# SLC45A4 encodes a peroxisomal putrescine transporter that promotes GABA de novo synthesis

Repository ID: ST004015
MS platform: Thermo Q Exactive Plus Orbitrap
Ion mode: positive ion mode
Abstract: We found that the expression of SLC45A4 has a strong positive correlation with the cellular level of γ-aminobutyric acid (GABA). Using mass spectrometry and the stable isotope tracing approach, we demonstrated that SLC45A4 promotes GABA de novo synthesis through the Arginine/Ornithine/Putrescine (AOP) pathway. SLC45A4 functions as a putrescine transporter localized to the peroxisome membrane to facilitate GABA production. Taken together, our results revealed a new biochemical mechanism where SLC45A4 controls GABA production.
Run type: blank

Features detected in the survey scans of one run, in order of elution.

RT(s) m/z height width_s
379 184.056 2.3e4 11
379 196.918 2.2e4 4
379 144.102 2.6e4 7
379 180.102 2.3e4 4
379 254.159 2.1e4 4
380 107.070 2.7e4 3
380 367.237 2.6e4 4
380 142.086 2.5e4 26
380 408.284 2.2e4 3
380 296.206 2.1e4 7
380 138.055 2.3e4 7
381 162.005 2.7e4 23
381 101.079 2.1e4 4
381 251.046 3.2e4 36
381 323.189 2.7e4 3
381 187.107 2.4e4 3
381 115.619 2.3e4 4
382 75.100 3.1e4 93
382 162.907 3.0e4 29
382 115.075 2.7e4 4
382 355.905 3.0e4 52
382 91.055 2.5e4 2
383 141.091 2.2e4 3
383 98.060 2.7e4 22
383 116.126 2.6e4 28
383 117.139 2.3e4 6
383 441.004 2.8e4 17
384 344.013 2.8e4 45
384 266.174 2.6e4 7
384 210.133 2.5e4 10
384 338.341 2.4e4 3
384 228.971 2.3e4 4
384 193.001 2.3e4 14
384 182.991 3.2e4 86
384 209.153 2.9e4 24
384 172.112 2.7e4 191
384 222.965 2.7e4 11
384 323.991 2.3e4 12
384 246.170 2.2e4 7
384 112.087 2.1e4 7
385 80.989 2.1e4 13
385 215.157 2.9e4 46
385 235.012 2.4e4 9
385 243.083 2.4e4 10
385 185.117 2.3e4 8
385 354.941 2.2e4 4
386 91.052 2.5e4 2
386 114.066 3.0e4 23
386 449.337 2.2e4 4
387 183.101 2.5e4 9
387 88.051 2.4e4 26
387 424.024 3.5e4 94
387 128.071 2.9e4 42
387 120.070 2.9e4 8
387 306.263 2.9e4 7
387 228.159 2.2e4 7
388 266.196 2.2e4 4
388 133.133 2.4e4 5
388 152.070 2.3e4 4
389 117.066 3.1e4 30
389 155.106 2.2e4 7
389 227.211 2.2e4 2
389 125.028 2.2e4 7
389 244.133 3.2e4 76
389 465.001 2.8e4 22
389 240.143 2.5e4 9
389 309.282 2.4e4 8
389 186.148 2.3e4 4
389 310.200 2.2e4 12
390 254.159 2.7e4 10
390 95.061 2.3e4 6
390 84.064 2.1e4 4
390 218.154 2.5e4 13
391 296.206 2.7e4 12
391 107.070 2.3e4 8
391 338.341 2.3e4 10
391 323.189 2.5e4 11
391 441.004 2.5e4 5
391 437.345 2.4e4 17
391 408.285 2.3e4 12
392 184.056 2.5e4 7
392 162.005 2.6e4 2
392 296.170 2.5e4 6
392 266.196 2.3e4 14
392 237.169 2.3e4 3
392 286.201 2.7e4 3
392 91.053 2.6e4 27
392 142.086 2.6e4 8
392 222.965 2.3e4 7
393 119.126 3.2e4 33
393 344.227 2.9e4 29
393 173.128 2.9e4 10
393 367.237 2.7e4 11
393 112.087 2.2e4 3
394 239.665 2.3e4 3
394 238.179 2.2e4 6
394 205.993 2.6e4 17
394 304.284 2.3e4 8
394 138.055 2.1e4 13
395 80.989 2.3e4 5
